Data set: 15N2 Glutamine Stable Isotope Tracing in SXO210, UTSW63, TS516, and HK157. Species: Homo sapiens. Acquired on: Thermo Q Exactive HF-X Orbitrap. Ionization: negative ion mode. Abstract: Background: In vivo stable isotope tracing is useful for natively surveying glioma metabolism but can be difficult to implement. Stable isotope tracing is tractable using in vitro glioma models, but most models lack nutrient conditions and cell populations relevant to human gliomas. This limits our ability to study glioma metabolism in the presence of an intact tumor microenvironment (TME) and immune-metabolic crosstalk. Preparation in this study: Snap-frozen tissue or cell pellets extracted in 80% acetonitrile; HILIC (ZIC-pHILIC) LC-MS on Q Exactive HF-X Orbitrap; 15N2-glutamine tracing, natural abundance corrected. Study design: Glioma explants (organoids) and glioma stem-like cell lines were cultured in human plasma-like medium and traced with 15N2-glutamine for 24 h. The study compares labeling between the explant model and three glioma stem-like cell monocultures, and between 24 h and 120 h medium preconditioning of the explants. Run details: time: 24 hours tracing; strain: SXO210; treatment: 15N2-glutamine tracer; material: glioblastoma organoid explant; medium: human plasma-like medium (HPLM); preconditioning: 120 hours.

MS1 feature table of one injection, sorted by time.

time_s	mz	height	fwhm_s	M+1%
65	710.315	1.1e6	6	-
67	311.975	1.1e6	6	-
67	149.010	1.0e6	23	-
67	768.313	1.0e6	12	63
67	466.062	8.8e5	6	-
67	468.059	8.2e5	5	-
67	396.349	7.9e5	6	-
67	445.369	7.7e5	6	-
67	254.249	7.7e5	8	-
67	359.296	7.6e5	10	-
67	141.938	6.8e5	26	-
67	118.993	6.0e5	8	-
67	285.223	5.6e5	5	-
67	527.396	4.8e5	6	-
67	93.035	4.2e5	27	-
67	233.155	2.9e5	12	-
68	91.022	1.1e6	11	-
68	212.979	1.0e6	10	-
68	209.085	1.0e6	8	-
68	123.902	9.9e5	9	-
68	270.102	9.9e5	7	-
68	745.504	9.1e5	6	-
68	357.280	8.7e5	11	-
68	98.967	8.6e5	6	-
68	187.098	8.6e5	16	-
68	337.206	8.3e5	9	-
68	172.958	8.0e5	7	-
68	225.008	7.6e5	11	-
68	653.465	6.9e5	10	-
68	267.270	6.8e5	7	-
68	485.349	6.8e5	11	-
68	369.301	6.7e5	12	-
68	350.307	6.3e5	12	-
68	353.343	6.3e5	10	-
68	196.985	5.5e5	8	-
68	117.929	5.1e5	7	-
68	240.059	3.9e5	6	-
68	373.046	3.7e5	12	-
68	149.061	3.1e5	7	-
69	397.227	1.2e6	8	-
